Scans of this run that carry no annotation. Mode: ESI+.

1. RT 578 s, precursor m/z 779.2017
- MAIN PEAKS, >25%: 99.0838; 117.0948; 157.1253; 175.1340; 389.2551; 409.2717; 438.2914; 447.2943; 467.3070; 496.3290; 505.3364; 525.3574; 563.3773; 621.4186; 679.4626; 737.5029; 779.2045
- OTHER PEAKS, <25%: 87.0487; 115.0792; 157.1084; 215.1504; 233.1774; 371.2436; 380.2510; 409.7753; 438.7909; 467.8100; 496.8344; 525.8546; 554.3766; 554.8728; 583.3985; 583.8942; 612.4158; 641.9423; 680.4772

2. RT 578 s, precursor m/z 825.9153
- MAIN PEAKS, >25%: 99.0857; 115.0797; 117.0951; 157.1257; 175.1370; 233.1812; 389.2531; 409.2668; 447.2928; 504.3272; 505.3276; 795.5569
- OTHER PEAKS, <25%: 108.0918; 133.0895; 166.1322; 186.1258; 342.2220; 446.2907; 467.3296; 475.3076; 482.3161; 496.3263; 525.3640; 533.3427; 554.3697; 563.3762; 576.4073; 583.3994; 621.4254; 622.4244; 637.4185; 665.4492; 679.4546; 695.4588; 737.5058; 823.5569

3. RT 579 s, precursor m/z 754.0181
- MAIN PEAKS, >25%: 87.0480; 117.0956; 175.1357; 203.1321; 563.3768
- OTHER PEAKS, <25%: 81.0359; 99.0839; 108.0895; 115.0801; 157.1262; 186.1281; 233.1781; 261.1693; 313.1994; 351.2307; 380.2449; 389.2538; 409.2690; 409.7722; 438.2980; 438.7884; 447.2959; 467.3091; 467.8098; 496.3269; 505.3351; 525.3526; 554.3692; 583.3993; 621.4208; 622.4184; 679.4684; 680.4721; 733.4927; 733.9982; 737.5029

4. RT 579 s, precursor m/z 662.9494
- MAIN PEAKS, >25%: 662.9528
- OTHER PEAKS, <25%: 81.0343; 87.0482; 108.0900; 115.0788; 117.0942; 175.1338; 313.2027; 354.0778; 389.2553; 409.2639; 431.2832; 431.7921; 438.2889; 447.2930; 460.3142; 467.3172; 467.8206; 468.2996; 475.3020; 490.3161; 496.3366; 497.3267; 505.3290; 518.3460; 519.3393; 525.3505; 540.3512; 551.3654; 554.3740; 577.3802; 584.3898; 605.4003; 621.4315; 641.4306; 659.6992

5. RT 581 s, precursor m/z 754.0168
- MAIN PEAKS, >25%: 87.0478; 108.0897; 115.0793; 117.0960; 175.1358; 203.1319; 233.1770; 389.2514; 409.2691; 438.2910; 447.2939; 467.3112; 496.8373; 505.3326; 525.3517; 563.3746; 621.4214; 679.4583; 737.4998
- OTHER PEAKS, <25%: 99.0845; 137.1122; 157.1098; 157.1265; 186.1266; 215.1703; 261.1702; 380.7458; 417.2512; 429.2837; 438.7939; 496.3344; 554.3613; 564.3879; 583.8990; 680.4561; 733.4919

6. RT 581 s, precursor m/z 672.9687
- MAIN PEAKS, >25%: 87.0478; 99.0837; 115.0801; 117.0946; 157.1270; 175.1369; 389.2537; 409.2711; 424.7692; 447.2970; 467.3159; 489.3185; 496.3290; 496.8354; 525.3577; 669.4324; 669.9333; 670.4482; 670.9523
- OTHER PEAKS, <25%: 133.0890; 233.1768; 388.2457; 396.2459; 409.7679; 438.2938; 479.2847; 541.3601; 554.8785; 555.3821; 570.3678; 583.3914; 595.3739; 641.4491; 646.9373; 652.4398; 671.4500

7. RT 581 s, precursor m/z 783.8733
- MAIN PEAKS, >25%: 783.8753
- OTHER PEAKS, <25%: 87.0483; 99.0848; 115.0799; 117.0955; 157.1108; 175.1356; 186.1270; 233.1790; 380.2476; 389.2519; 409.2694; 409.7712; 438.2903; 438.7931; 447.2918; 467.3099; 467.8082; 496.3292; 496.8329; 505.3353; 525.3544; 525.8495; 554.3762; 554.8763; 563.3741; 583.3992; 621.4175; 679.4545; 737.5040; 738.5005; 764.1923; 764.5236; 764.8590; 765.1941; 780.5273

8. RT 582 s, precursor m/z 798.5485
- MAIN PEAKS, >25%: 798.5512
- OTHER PEAKS, <25%: 101.0997; 108.0903; 115.0795; 117.0956; 157.1251; 175.1366; 186.1275; 313.2013; 380.2509; 389.2527; 402.2648; 409.2685; 431.2811; 433.2819; 438.2926; 447.2975; 460.3047; 467.3071; 489.3217; 489.8291; 496.3316; 505.3384; 518.3495; 525.3506; 547.3654; 554.3760; 576.3879; 605.4138; 621.4219; 665.4417; 679.4598; 723.4829; 781.5199; 795.5477; 796.5424

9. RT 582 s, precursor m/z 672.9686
- MAIN PEAKS, >25%: 99.0848; 117.0959; 157.1255; 175.1360; 233.1803; 371.2466; 380.2426; 409.2696; 467.8116; 496.3350; 583.3946; 669.4283; 669.9326; 670.4402
- OTHER PEAKS, <25%: 87.0473; 115.0809; 177.1212; 352.8430; 389.2528; 431.2856; 438.2925; 447.2939; 467.3067; 504.7407; 518.3423; 533.3463; 554.3854; 554.8701; 563.3816; 583.8892; 612.9232; 652.4494; 653.4427; 670.9224

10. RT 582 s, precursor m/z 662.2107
- MAIN PEAKS, >25%: 108.0907; 115.0807; 117.0954; 133.0889; 157.1291; 175.1353; 215.1536; 233.1747; 371.2421; 380.2502; 389.2520; 409.7733; 410.2721; 433.2781; 435.2562; 438.2882; 447.3033; 460.3162; 460.8081; 461.2970; 467.8128; 496.3252; 525.3450; 526.3500; 540.3512; 547.3647; 548.3576; 554.3692; 554.8702; 563.3822; 564.3678; 576.3807; 583.4022; 583.8920; 607.4100; 621.4136

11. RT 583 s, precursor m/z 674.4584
- MAIN PEAKS, >25%: 157.1272; 380.2480; 447.2967; 652.4451; 674.4591
- OTHER PEAKS, <25%: 87.0483; 99.0838; 117.0961; 175.1359; 233.1742; 351.2266; 371.2464; 409.2664; 433.2753; 438.2829; 438.7962; 453.2923; 467.3079; 467.8139; 489.3163; 496.3307; 505.3328; 525.3566; 541.3541; 554.3849; 554.8735; 563.3807; 583.3967; 621.4137; 628.4119; 641.4317; 652.9541; 670.9481

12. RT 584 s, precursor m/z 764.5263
- MAIN PEAKS, >25%: 764.5289
- OTHER PEAKS, <25%: 115.0790; 117.0947; 157.1072; 157.1259; 175.1377; 186.1274; 215.1476; 233.1781; 313.1999; 351.2279; 371.2430; 380.2489; 389.2523; 409.2697; 409.7701; 438.2910; 438.7926; 447.2951; 467.3099; 467.8114; 496.3340; 496.8362; 505.3361; 525.3511; 525.8565; 554.3764; 554.8764; 563.3787; 583.3907; 583.8985; 621.4198; 679.4604; 680.4655; 737.4987; 738.5032

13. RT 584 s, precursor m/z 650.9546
- MAIN PEAKS, >25%: 99.0853; 115.0775; 117.0971; 175.1391; 291.2210; 313.2024; 380.2465; 389.2462; 405.2487; 409.2720; 438.2916; 439.2802; 440.2896; 446.2869; 447.2774; 453.3047; 467.3094; 467.8126; 496.3372; 497.3211; 505.3309; 525.3553; 554.3552; 554.8786; 555.3746; 576.3759; 621.4153; 647.4271; 648.1910; 648.4199; 648.7100; 648.9390; 649.4236

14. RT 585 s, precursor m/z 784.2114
- MAIN PEAKS, >25%: 438.2916; 467.3124; 784.2104
- OTHER PEAKS, <25%: 87.0490; 115.0788; 117.0952; 157.1265; 175.1374; 186.1302; 233.1773; 313.2004; 351.2314; 380.2491; 389.2536; 409.2699; 409.7685; 438.7902; 447.2965; 467.8102; 496.3315; 496.8350; 505.3318; 525.3569; 525.8549; 554.3740; 554.8787; 563.3780; 583.3946; 583.9008; 612.4138; 621.4168; 679.4617; 680.4630; 737.4999; 764.5313; 764.8630

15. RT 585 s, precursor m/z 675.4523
- MAIN PEAKS, >25%: 675.4508
- OTHER PEAKS, <25%: 87.0486; 99.0857; 115.0791; 117.0957; 157.1251; 186.1258; 233.1796; 371.2437; 380.2484; 389.2529; 409.2680; 429.2900; 431.2798; 438.2852; 447.2781; 467.3064; 487.3298; 496.3287; 505.3425; 506.3452; 525.3534; 554.3767; 583.3992; 621.4213; 652.4613; 657.4366; 663.2163; 673.4570; 673.7126

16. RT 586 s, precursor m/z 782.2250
- MAIN PEAKS, >25%: 87.0492; 99.0853; 115.0810; 117.0949; 157.1260; 175.1372; 186.1290; 233.1786; 351.2289; 389.2547; 409.2713; 438.2924; 438.7911; 447.2939; 467.3105; 496.3352; 505.3387; 525.3503; 554.3685; 554.8770; 563.3744; 612.4094; 621.4185; 679.4583; 737.5042; 738.5073; 764.5287; 778.8693; 779.2032; 779.5438; 779.8770
- OTHER PEAKS, <25%: 108.0905; 203.1295; 215.1518; 496.8318; 525.8586

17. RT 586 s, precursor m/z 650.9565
- MAIN PEAKS, >25%: 81.0401; 115.0798; 117.0927; 175.1370; 359.2261; 371.2497; 380.2512; 389.2550; 431.2853; 438.2914; 439.2796; 447.2927; 467.3160; 496.3209; 505.3365; 520.7856; 525.8580; 526.3502; 547.3599; 554.3663; 563.3748; 584.3820; 621.4182; 647.4364; 648.4326; 648.9384; 649.0978
- OTHER PEAKS, <25%: 157.1097; 233.1781; 409.2740; 424.2727; 467.7971; 475.3106; 497.3291; 613.9116

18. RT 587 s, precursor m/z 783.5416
- MAIN PEAKS, >25%: 467.3127; 783.5399
- OTHER PEAKS, <25%: 87.0480; 99.0846; 117.0950; 157.1269; 175.1367; 186.1285; 203.1318; 233.1782; 313.2012; 371.2426; 380.2484; 389.2532; 409.2683; 409.7725; 438.2890; 438.7924; 447.2947; 467.8168; 496.3314; 496.8296; 505.3322; 525.3558; 525.8557; 554.3755; 554.8741; 563.3776; 583.3960; 612.4187; 621.4192; 679.4593; 680.4582; 737.5037; 764.1907; 764.5338

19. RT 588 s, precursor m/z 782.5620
- MAIN PEAKS, >25%: 87.0483; 99.0846; 117.0944; 157.1263; 175.1361; 186.1270; 203.1319; 233.1790; 380.2485; 389.2524; 409.2686; 409.7747; 438.2905; 438.7922; 447.2971; 467.3147; 496.3349; 505.3355; 525.3540; 554.3740; 563.3751; 583.3978; 621.4232; 679.4581; 737.5059; 778.8719; 779.2043; 779.5374
- OTHER PEAKS, <25%: 215.1494; 467.8107; 525.8614; 583.8976; 622.4229; 764.5292; 779.8782; 780.5340

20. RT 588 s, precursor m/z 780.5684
- MAIN PEAKS, >25%: 87.0493; 99.0849; 117.0948; 157.1270; 175.1370; 186.1279; 233.1786; 313.1999; 371.2434; 380.2484; 389.2520; 409.2698; 409.7705; 438.2898; 438.7923; 447.2981; 467.3136; 467.8160; 496.3316; 496.8340; 505.3345; 525.3504; 525.8571; 554.3736; 554.8708; 563.3785; 583.3910; 583.8952; 612.9194; 621.4174; 679.4648; 737.5074; 778.8673
- OTHER PEAKS, <25%: 115.0794; 215.1503; 641.4379

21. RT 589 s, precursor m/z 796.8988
- MAIN PEAKS, >25%: 87.0477; 99.0844; 115.0799; 117.0957; 157.1254; 175.1376; 233.1775; 389.2554; 402.2636; 409.2673; 431.2787; 433.2758; 438.2910; 447.2984; 460.3064; 467.3112; 489.3195; 491.3270; 496.3328; 505.3354; 518.3407; 525.3556; 547.3615; 554.3691; 554.8810; 563.3810; 576.3808; 583.3898; 621.4254; 665.4407; 679.4591; 723.4965; 737.4976; 781.5345; 793.4903; 794.5059

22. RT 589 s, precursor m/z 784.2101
- MAIN PEAKS, >25%: 438.2917; 467.3115; 784.2104
- OTHER PEAKS, <25%: 87.0480; 99.0841; 117.0949; 175.1367; 186.1281; 203.1307; 233.1767; 380.2511; 389.2520; 409.2702; 409.7736; 438.7917; 447.2910; 467.8146; 496.3326; 496.8318; 505.3375; 525.3522; 525.8520; 554.3747; 554.8760; 563.3754; 583.3965; 583.8955; 612.4118; 621.4199; 641.4347; 679.4637; 737.5021; 738.5032; 764.1910; 764.5302; 764.8685

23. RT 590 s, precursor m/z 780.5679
- MAIN PEAKS, >25%: 87.0484; 99.0848; 115.0788; 117.0949; 157.1264; 175.1374; 186.1291; 203.1309; 215.1492; 233.1801; 331.2124; 371.2474; 380.2484; 389.2512; 409.2693; 409.7709; 438.2915; 438.7902; 447.2933; 467.3121; 467.8142; 496.3339; 496.8288; 505.3363; 525.3537; 525.8488; 554.3732; 563.3780; 583.3906; 583.8925; 612.4169; 621.4198; 679.4604; 737.5016; 738.5071; 778.8719

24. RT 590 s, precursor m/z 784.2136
- MAIN PEAKS, >25%: 438.2901; 784.2112
- OTHER PEAKS, <25%: 87.0490; 99.0844; 117.0956; 157.1265; 175.1366; 186.1292; 203.1325; 233.1773; 331.2150; 371.2447; 380.2485; 389.2527; 409.2711; 409.7723; 438.7928; 447.2949; 467.3120; 467.8146; 496.3318; 496.8325; 505.3359; 525.3502; 525.8571; 554.3751; 554.8752; 563.3765; 583.3912; 612.4211; 621.4176; 679.4601; 680.4609; 737.5065; 738.4991; 764.5358

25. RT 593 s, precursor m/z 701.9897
- MAIN PEAKS, >25%: 698.4544; 698.9570; 699.4726; 699.7237; 699.9755; 700.2219
- OTHER PEAKS, <25%: 87.0498; 99.0858; 100.0885; 115.0804; 117.0960; 133.0910; 157.1266; 158.9659; 175.1373; 226.9562; 233.1790; 403.7462; 447.2996; 460.3033; 482.3261; 489.3208; 490.3224; 496.3257; 497.3309; 520.7759; 523.3122; 525.3513; 533.3395; 534.3452; 563.3790; 612.4305; 679.4695; 681.4586; 699.2239; 700.4791

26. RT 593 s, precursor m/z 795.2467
- MAIN PEAKS, >25%: 108.0898; 115.0795; 117.0955; 157.1270; 175.1359; 186.1270; 215.1481; 233.1798; 373.2409; 389.2499; 402.2617; 409.2691; 431.2789; 438.2893; 438.7923; 447.2928; 460.3038; 467.3098; 467.8123; 489.3222; 496.3342; 505.3380; 518.3473; 518.8477; 525.3540; 525.8528; 547.3646; 563.3791; 576.3899; 583.3985; 605.4067; 621.4253; 723.4853; 737.5015; 781.5279; 793.4948

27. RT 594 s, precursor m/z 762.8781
- MAIN PEAKS, >25%: 87.0494; 99.0845; 108.0897; 117.0959; 157.1080; 157.1281; 175.1377; 186.1277; 233.1784; 380.2505; 380.7516; 389.2502; 409.2717; 409.7715; 438.2898; 438.7917; 447.2946; 467.3122; 467.8136; 496.3314; 496.8322; 505.3366; 525.3535; 525.8572; 554.3750; 554.8792; 563.3765; 583.3950; 621.4223; 679.4590; 737.5040; 738.5067
- OTHER PEAKS, <25%: 81.0345; 115.0795; 215.1484; 351.2242

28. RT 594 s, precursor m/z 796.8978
- MAIN PEAKS, >25%: 87.0482; 99.0841; 108.0915; 115.0784; 117.0948; 157.1262; 175.1362; 186.1269; 233.1783; 375.2404; 380.2504; 389.2557; 402.2632; 409.2704; 409.7792; 431.2864; 438.2906; 438.7903; 447.2981; 460.3058; 467.3125; 489.3224; 489.8301; 496.3322; 505.3397; 518.3491; 518.8492; 525.3530; 547.3668; 563.3724; 621.4209; 679.4578; 723.4861; 737.5031; 781.5253; 793.5029

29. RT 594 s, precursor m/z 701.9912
- MAIN PEAKS, >25%: 157.1275; 698.4529; 698.9621; 699.4742; 699.7231; 699.9769; 700.2228; 700.4755
- OTHER PEAKS, <25%: 87.0500; 99.0848; 115.0812; 117.0932; 137.1121; 175.1377; 177.1180; 226.9565; 233.1810; 387.2290; 389.2563; 402.2481; 411.2717; 431.2829; 447.3043; 467.8177; 474.3023; 477.2959; 482.3118; 489.3280; 504.3298; 563.3837; 612.4129; 613.9145; 621.4151; 665.4344; 698.7968; 699.2177

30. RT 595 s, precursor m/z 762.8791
- MAIN PEAKS, >25%: 87.0484; 99.0857; 115.0779; 117.0949; 157.1271; 175.1373; 233.1781; 371.2445; 380.2491; 389.2563; 409.2703; 409.7729; 438.2914; 438.7911; 447.3001; 467.3095; 467.8134; 496.3333; 496.8364; 505.3376; 525.3538; 525.8604; 554.3733; 554.8804; 563.3768; 583.3934; 621.4196; 679.4604; 680.4600; 737.5040; 738.5133
- OTHER PEAKS, <25%: 108.0909; 186.1299; 273.1892; 313.2020; 564.3845

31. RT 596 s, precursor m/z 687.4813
- MAIN PEAKS, >25%: 87.0478; 99.0846; 117.0947; 175.1371; 477.3016; 525.3424; 684.4678; 684.9670; 685.2109; 685.4654; 685.7169; 685.9665
- OTHER PEAKS, <25%: 157.1234; 166.1318; 186.1267; 233.1778; 291.2189; 395.7601; 409.2664; 447.2905; 483.3078; 496.8245; 505.3382; 511.3471; 526.3561; 555.3710; 570.3694; 583.3953; 583.9003; 612.4077; 621.4124; 623.4023; 653.4188; 670.4588; 679.4481; 684.7214

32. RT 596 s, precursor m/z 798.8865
- MAIN PEAKS, >25%: 798.8879
- OTHER PEAKS, <25%: 99.0839; 115.0798; 117.0946; 157.1266; 175.1374; 186.1288; 380.2491; 409.2736; 431.2820; 431.7874; 433.2848; 438.2972; 438.7961; 447.2976; 460.3020; 467.3099; 489.3252; 489.8294; 496.3328; 496.8341; 518.3465; 525.3527; 547.3641; 554.3709; 576.3827; 583.3925; 607.3990; 621.4219; 665.4431; 679.4587; 723.4869; 738.5074; 781.5353; 795.5524; 796.5557

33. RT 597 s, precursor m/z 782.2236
- MAIN PEAKS, >25%: 87.0486; 99.0841; 115.0795; 117.0950; 157.1257; 175.1367; 186.1278; 233.1785; 331.2120; 371.2491; 380.2492; 389.2552; 409.2706; 409.7700; 438.2903; 438.7915; 447.2938; 467.3094; 467.8113; 496.3331; 496.8339; 505.3371; 525.3525; 525.8535; 554.3734; 554.8771; 563.3787; 583.3954; 583.9041; 612.9202; 621.4188; 679.4630; 737.5015; 738.5066; 779.2045; 779.5362

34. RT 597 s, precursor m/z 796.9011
- MAIN PEAKS, >25%: 99.0850; 115.0802; 117.0955; 157.1260; 175.1375; 186.1269; 233.1797; 380.2496; 389.2537; 402.2610; 409.2665; 431.2807; 433.2796; 438.2941; 447.2985; 460.3021; 467.3090; 489.3224; 489.8207; 491.3202; 496.3321; 505.3406; 518.3484; 525.3535; 547.3630; 554.3747; 563.3739; 607.4031; 621.4193; 665.4494; 679.4617; 723.4883; 737.5040; 781.5317; 793.4955; 794.5041

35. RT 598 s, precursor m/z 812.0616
- MAIN PEAKS, >25%: 87.0485; 117.0952; 157.1265; 175.1365; 203.1318; 233.1781
- OTHER PEAKS, <25%: 99.0848; 186.1290; 200.1268; 229.1445; 261.1758; 380.2491; 417.2491; 419.2667; 424.2720; 433.2783; 438.2825; 453.2935; 460.3071; 467.3103; 467.8155; 477.3037; 489.3221; 496.3366; 505.3301; 511.3428; 525.8506; 549.3605; 569.3841; 576.3804; 598.3929; 621.4178; 679.4639; 737.5032; 767.5233; 795.5435

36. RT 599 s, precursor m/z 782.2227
- MAIN PEAKS, >25%: 87.0483; 99.0847; 108.0902; 115.0784; 117.0946; 157.1248; 175.1366; 186.1272; 215.1466; 233.1767; 244.1689; 273.1918; 313.2021; 351.2285; 380.2478; 389.2546; 409.2714; 409.7712; 438.2908; 438.7935; 447.2954; 467.3120; 467.8131; 496.3320; 496.8338; 505.3383; 525.3523; 525.8581; 554.3740; 554.8741; 563.3773; 583.3947; 621.4172; 679.4598; 737.5006; 738.5093

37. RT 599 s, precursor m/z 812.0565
- MAIN PEAKS, >25%: 87.0487; 99.0843; 117.0947; 203.1297
- OTHER PEAKS, <25%: 115.0800; 145.0920; 157.1263; 175.1358; 186.1278; 200.1232; 215.1498; 261.1737; 291.2200; 313.2028; 366.2345; 389.2607; 417.2430; 419.2661; 424.7831; 431.2804; 438.2944; 460.3033; 467.3078; 475.2946; 482.3135; 489.3233; 496.3318; 505.3352; 511.3305; 563.3865; 569.3777; 598.4025; 679.4623; 767.5057; 795.5404; 812.0595

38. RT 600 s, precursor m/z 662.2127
- MAIN PEAKS, >25%: 87.0497; 90.9794; 117.0959; 133.0916; 166.1324; 175.1349; 226.9545; 233.1781; 291.2222; 380.2454; 389.2522; 409.2651; 424.2731; 438.2971; 439.2912; 450.2753; 467.3131; 482.7910; 489.8259; 496.8426; 505.3297; 519.3450; 525.3579; 525.8580; 547.3674; 548.8674; 554.3784; 577.3777; 583.3908; 605.3974; 612.9171; 621.4250

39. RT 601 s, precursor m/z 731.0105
- MAIN PEAKS, >25%: 99.0836; 117.0962; 157.1271; 175.1366; 233.1768; 710.4880; 710.7292; 710.9810; 727.4748; 727.9762; 728.4796; 728.9852
- OTHER PEAKS, <25%: 87.0486; 115.0781; 206.1477; 409.2638; 429.2886; 496.3350; 497.3253; 505.3383; 526.3500; 547.3696; 554.8803; 563.3641; 576.3900; 583.8991; 650.4047; 656.4171; 663.4575; 688.9553; 689.4623; 711.2339; 717.4866; 728.2542; 728.7535; 729.4815

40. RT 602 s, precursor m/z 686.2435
- MAIN PEAKS, >25%: 87.0496; 99.0856; 115.0769; 117.0950; 157.1274; 233.1806; 380.2526; 389.2589; 409.2703; 424.2816; 424.7774; 439.2861; 453.2957; 467.3213; 467.8170; 483.3123; 496.3411; 496.8365; 504.3343; 505.3381; 518.3381; 525.3538; 525.8599; 554.3824; 563.3748; 569.3798; 583.3953; 583.8969; 598.3979; 612.9093; 621.4186; 641.4359; 679.4542; 681.4356; 684.4695; 684.7181

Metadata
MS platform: impact
Method: LC-MS C18 positive ESI, maXis Impact
Run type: blank
Keywords: Chagas, fecal, Trypanosoma cruzi
